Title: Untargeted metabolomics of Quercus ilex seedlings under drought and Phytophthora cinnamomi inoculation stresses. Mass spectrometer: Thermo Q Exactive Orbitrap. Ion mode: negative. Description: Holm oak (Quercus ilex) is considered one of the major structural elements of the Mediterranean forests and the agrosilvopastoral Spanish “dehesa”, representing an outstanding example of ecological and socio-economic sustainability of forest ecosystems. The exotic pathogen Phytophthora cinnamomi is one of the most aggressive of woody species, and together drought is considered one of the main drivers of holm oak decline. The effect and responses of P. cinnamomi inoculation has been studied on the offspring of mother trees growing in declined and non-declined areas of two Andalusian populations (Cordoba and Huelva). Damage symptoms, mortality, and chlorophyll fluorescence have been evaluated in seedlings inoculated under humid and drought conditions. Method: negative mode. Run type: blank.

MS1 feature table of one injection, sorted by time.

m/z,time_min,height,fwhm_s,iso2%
251.847,13.31,2.6e5,2,-
268.870,13.31,8.5e5,3,-
222.915,13.31,6.3e5,5,-
218.895,13.31,5.7e5,5,-
259.933,13.31,5.3e5,4,-
298.922,13.31,4.4e5,5,-
91.460,13.31,2.8e5,5,-
207.012,13.31,2.6e5,2,-
240.878,13.31,2.3e5,3,-
231.884,13.32,3.0e6,2,-
135.894,13.32,2.8e6,2,-
112.417,13.32,2.5e6,3,-
176.826,13.32,2.5e6,2,-
112.946,13.32,2.1e6,6,-
216.898,13.32,1.8e6,5,-
396.955,13.32,1.6e6,2,-
262.769,13.32,1.2e6,2,-
132.900,13.32,1.1e6,4,-
137.892,13.32,8.2e5,3,-
260.771,13.32,7.5e5,2,-
199.850,13.32,7.4e5,3,-
156.895,13.32,6.9e5,3,-
269.877,13.32,6.7e5,3,-
175.828,13.32,6.2e5,1,-
216.780,13.32,5.4e5,3,-
264.766,13.32,5.1e5,1,-
300.902,13.32,4.6e5,5,-
234.831,13.32,3.8e5,3,-
425.909,13.32,2.9e5,2,-
208.867,13.32,2.9e5,2,-
313.114,13.32,2.4e5,30,-
464.837,13.32,2.2e5,3,-
351.843,13.32,3.2e6,1,-
113.025,13.32,2.4e6,5,-
178.963,13.32,1.4e6,5,-
257.819,13.32,1.2e6,2,-
233.882,13.32,1.1e6,3,-
255.822,13.32,9.8e5,2,-
157.863,13.32,9.2e5,2,-
104.954,13.32,8.8e5,5,-
156.865,13.32,7.3e5,1,-
161.913,13.32,4.5e5,2,-
257.924,13.32,3.6e5,1,-
250.859,13.32,2.9e5,2,-
250.903,13.32,2.0e5,4,-
156.925,13.33,2.1e6,4,-
230.905,13.33,1.0e6,2,-
94.981,13.33,9.2e5,3,-
292.905,13.33,7.5e5,4,-
293.783,13.33,7.1e5,2,-
158.991,13.33,6.9e5,5,-
344.876,13.33,6.7e5,3,-
232.833,13.33,6.6e5,3,-
206.870,13.33,5.7e5,3,-
233.889,13.33,4.3e5,2,-
255.791,13.33,4.3e5,1,-
152.986,13.33,4.0e5,2,-
360.892,13.33,3.6e5,4,-
330.860,13.33,3.0e5,6,-
277.053,13.33,2.4e5,6,-
244.940,13.33,3.4e6,2,-
132.946,13.33,3.2e6,2,-
160.842,13.33,3.0e6,2,-
162.839,13.33,2.7e6,2,-
181.947,13.33,2.2e6,3,-
205.839,13.33,2.1e6,2,-
102.957,13.33,1.9e6,5,-
208.952,13.33,1.8e6,2,-
111.975,13.33,1.8e6,2,-
207.837,13.33,1.7e6,1,-
79.957,13.33,1.5e6,3,-
224.827,13.33,1.3e6,2,-
92.928,13.33,1.2e6,2,-
119.947,13.33,1.2e6,3,-
222.830,13.33,1.2e6,2,-
154.898,13.33,1.1e6,2,-
94.925,13.33,1.0e6,2,-
291.786,13.33,8.1e5,2,-
188.866,13.33,8.0e5,4,-
350.893,13.33,7.0e5,3,-
300.846,13.33,6.8e5,1,-
95.952,13.33,6.4e5,2,-
259.808,13.33,6.1e5,2,-
284.886,13.33,5.8e5,5,-
311.905,13.33,5.8e5,3,-
94.990,13.33,5.4e5,3,-
288.893,13.33,5.3e5,2,-
209.834,13.33,5.3e5,1,-
228.607,13.33,4.9e5,3,-
191.860,13.33,4.5e5,2,-
282.876,13.33,4.2e5,2,-
225.365,13.33,3.9e5,3,-
190.862,13.33,3.7e5,4,-
198.888,13.33,3.6e5,5,-
175.981,13.34,1.3e6,2,-
113.571,13.34,1.3e6,6,-
164.836,13.34,1.3e6,1,-
257.811,13.34,1.2e6,1,-
328.911,13.34,1.2e6,2,-
293.049,13.34,1.1e6,5,-
112.404,13.34,1.1e6,6,-
126.905,13.34,1.1e6,3,-
126.953,13.34,1.1e6,3,-
108.997,13.34,8.6e5,3,-
211.918,13.34,7.1e5,3,-
181.917,13.34,6.8e5,2,-
221.834,13.34,6.3e5,1,-
271.832,13.34,6.0e5,2,-
324.955,13.34,5.7e5,3,-
80.975,13.34,5.6e5,2,-
172.941,13.34,5.5e5,3,-
121.944,13.34,4.1e5,2,-
295.889,13.34,4.0e5,3,-
223.831,13.34,3.9e5,2,-
381.811,13.34,3.2e5,3,-
270.867,13.34,3.0e5,2,-
276.884,13.34,2.9e5,3,-
305.049,13.34,1.0e6,4,-
274.887,13.34,9.1e5,4,-
154.869,13.34,8.8e5,2,-
123.012,13.34,7.8e5,5,-
111.997,13.34,7.6e5,4,-
159.965,13.34,6.6e5,3,-
287.038,13.34,5.2e5,5,-
136.917,13.34,4.6e5,2,-
150.983,13.34,4.3e5,6,-
353.840,13.35,1.8e6,2,-
113.554,13.35,1.3e6,6,-
112.422,13.35,1.2e6,2,-
132.868,13.35,1.1e6,9,-
289.934,13.35,1.0e6,3,-
113.985,13.35,9.7e5,3,-
292.836,13.35,6.9e5,3,-
368.919,13.35,5.2e5,2,-
134.865,13.35,5.2e5,9,-
327.920,13.35,4.9e5,4,-
301.905,13.35,4.5e5,4,-
294.833,13.35,4.5e5,5,-
186.865,13.35,3.7e5,3,-
346.936,13.35,3.6e5,2,-
166.993,13.35,2.8e6,2,-
154.973,13.35,1.9e6,2,-
330.921,13.35,1.1e6,3,-
252.904,13.35,4.2e5,4,-
357.922,13.35,4.1e5,3,-
275.038,13.35,3.8e5,2,-
352.861,13.35,2.7e5,7,-
181.072,13.35,2.4e5,30,-
215.002,13.35,2.4e5,4,-
384.935,13.36,2.4e6,2,-
382.939,13.36,1.6e6,4,-
425.909,13.36,1.5e6,2,-
478.922,13.36,9.0e5,2,-
152.978,13.36,7.0e5,2,-
377.866,13.36,6.0e5,2,-
309.901,13.36,4.8e5,2,-
410.935,13.36,4.0e5,1,-
299.850,13.36,3.9e5,3,-
254.890,13.36,2.5e5,7,-
294.914,13.36,1.2e6,3,-
398.857,13.36,8.1e5,6,-
421.914,13.36,5.7e5,1,-
300.932,13.36,5.2e5,1,-
180.922,13.36,4.3e5,5,-
207.967,13.36,4.0e5,5,-
200.919,13.36,3.5e5,3,-
272.876,13.36,3.1e5,3,-
206.892,13.36,2.9e5,5,-
278.899,13.37,2.8e6,9,-
91.004,13.37,2.8e6,25,-
212.939,13.37,1.0e6,10,-
300.881,13.37,6.6e5,6,-
154.933,13.37,6.6e5,4,-
254.926,13.37,6.4e5,5,-
456.846,13.37,6.2e5,8,-
154.905,13.37,5.5e5,8,-
193.952,13.37,5.1e5,15,-
280.926,13.37,4.9e5,3,-
264.882,13.37,4.6e5,9,-
304.862,13.37,4.2e5,8,-
175.959,13.37,3.2e5,5,-
158.928,13.37,2.5e5,4,-
258.916,13.37,2.2e5,5,-
282.921,13.37,1.9e5,14,-
330.870,13.37,1.4e6,11,-
232.902,13.37,9.6e5,13,-
171.012,13.37,7.3e5,5,-
316.853,13.37,6.6e5,12,-
450.828,13.37,6.1e5,5,-
231.931,13.37,4.8e5,12,-
252.891,13.37,4.4e5,2,-
237.897,13.37,4.3e5,10,-
266.882,13.37,4.3e5,12,-
140.986,13.37,4.0e5,9,-
316.896,13.37,3.6e5,4,-
218.932,13.37,2.9e5,18,-
212.882,13.37,2.5e5,7,-
310.880,13.37,2.2e5,4,-
446.820,13.37,2.2e5,8,-
336.887,13.38,2.2e6,15,-
